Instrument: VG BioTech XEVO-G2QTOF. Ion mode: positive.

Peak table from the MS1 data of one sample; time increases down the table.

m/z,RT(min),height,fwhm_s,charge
328.123,0.93,8.8e2,1,1
344.125,0.93,7.5e2,1,-
98.983,0.93,6.1e2,1,-
148.081,0.94,1.0e3,1,1
205.084,0.94,8.8e2,2,-
174.076,0.94,7.7e2,2,-
456.115,0.94,3.7e2,2,-
386.172,0.94,3.5e2,1,-
586.179,0.94,1.0e3,1,-
136.079,0.94,7.4e2,2,-
255.111,0.94,6.5e2,1,-
301.104,0.94,5.4e2,1,-
819.192,0.94,4.6e2,1,-
624.134,0.94,4.3e2,1,-
144.050,0.94,3.7e2,1,-
301.120,0.94,3.7e2,1,-
266.123,0.94,4.2e2,1,-
386.162,0.94,9.5e2,1,-
173.093,0.94,5.7e2,2,-
538.180,0.94,4.2e2,1,-
357.131,0.94,5.6e2,1,-
382.095,0.94,4.5e2,1,-
383.068,0.94,4.4e2,1,-
441.105,0.95,6.7e2,1,-
417.161,0.95,5.6e2,2,-
462.185,0.95,4.9e2,1,-
376.130,0.95,4.2e2,2,-
432.178,0.95,3.8e2,0,-
652.235,0.95,4.5e2,1,-
407.120,0.96,9.6e2,1,-
144.064,0.96,6.8e2,2,-
523.182,0.96,5.3e2,1,-
1142.413,0.96,4.2e2,1,1
199.062,0.96,8.5e2,1,-
382.089,0.96,6.8e2,1,-
1484.537,0.96,3.8e2,1,-
490.176,0.96,7.5e2,2,-
276.117,0.96,6.4e2,1,-
176.110,0.96,4.9e2,3,-
544.133,0.96,4.3e2,2,-
112.075,0.96,7.0e2,1,-
253.070,0.96,6.2e2,1,-
667.229,0.96,5.6e2,2,-
396.051,0.96,5.4e2,1,-
1142.427,0.96,5.1e2,1,-
219.100,0.96,5.0e2,1,-
144.071,0.96,4.0e2,1,-
211.061,0.96,3.8e2,1,-
160.098,0.96,3.5e2,3,-
246.062,0.97,4.4e2,2,-
255.104,0.97,7.4e2,1,-
223.061,0.97,6.8e2,3,-
361.129,0.97,5.7e2,1,-
649.226,0.97,5.6e2,1,-
129.063,0.97,5.5e2,2,-
370.171,0.97,4.7e2,1,-
256.086,0.97,3.9e2,1,-
225.013,0.97,3.6e2,1,-
144.066,0.97,7.0e2,4,-
474.163,0.97,6.8e2,1,-
131.118,0.97,5.7e2,1,-
328.134,0.97,5.1e2,2,-
344.123,0.97,4.9e2,1,-
686.239,0.97,4.1e2,1,-
118.033,0.97,7.0e2,3,-
259.078,0.97,5.0e2,1,-
649.213,0.97,4.4e2,3,-
114.091,0.97,3.8e2,1,-
173.090,0.97,3.6e2,1,-
204.088,0.97,6.5e2,3,-
98.060,0.97,5.4e2,3,-
668.187,0.97,5.1e2,1,-
140.082,0.97,4.8e2,2,-
158.081,0.97,3.9e2,2,-
172.101,0.97,3.8e2,1,-
1027.353,0.97,3.7e2,2,-
301.117,0.97,3.5e2,1,-
555.114,0.98,9.0e2,2,-
188.091,0.98,4.4e2,2,-
459.149,0.98,3.7e2,2,-
487.167,0.98,9.8e2,2,-
361.134,0.98,7.2e2,1,-
423.096,0.98,6.0e2,1,-
174.041,0.98,4.2e2,3,-
238.036,0.98,5.2e2,1,-
532.218,0.98,4.3e2,1,-
172.097,0.98,3.8e2,2,-
555.121,0.98,1.0e3,1,-
396.056,0.98,7.5e2,1,-
487.162,0.98,1.0e3,2,1
253.074,0.98,6.7e2,1,-
259.083,0.98,6.5e2,1,-
847.294,0.98,4.9e2,1,-
344.074,0.98,4.3e2,1,-
184.074,0.98,3.7e2,1,-
554.122,0.99,1.0e3,3,-
99.044,0.99,1.0e3,3,-
112.076,0.99,6.8e2,2,-
250.090,0.99,5.6e2,1,-
187.109,0.99,5.1e2,1,-
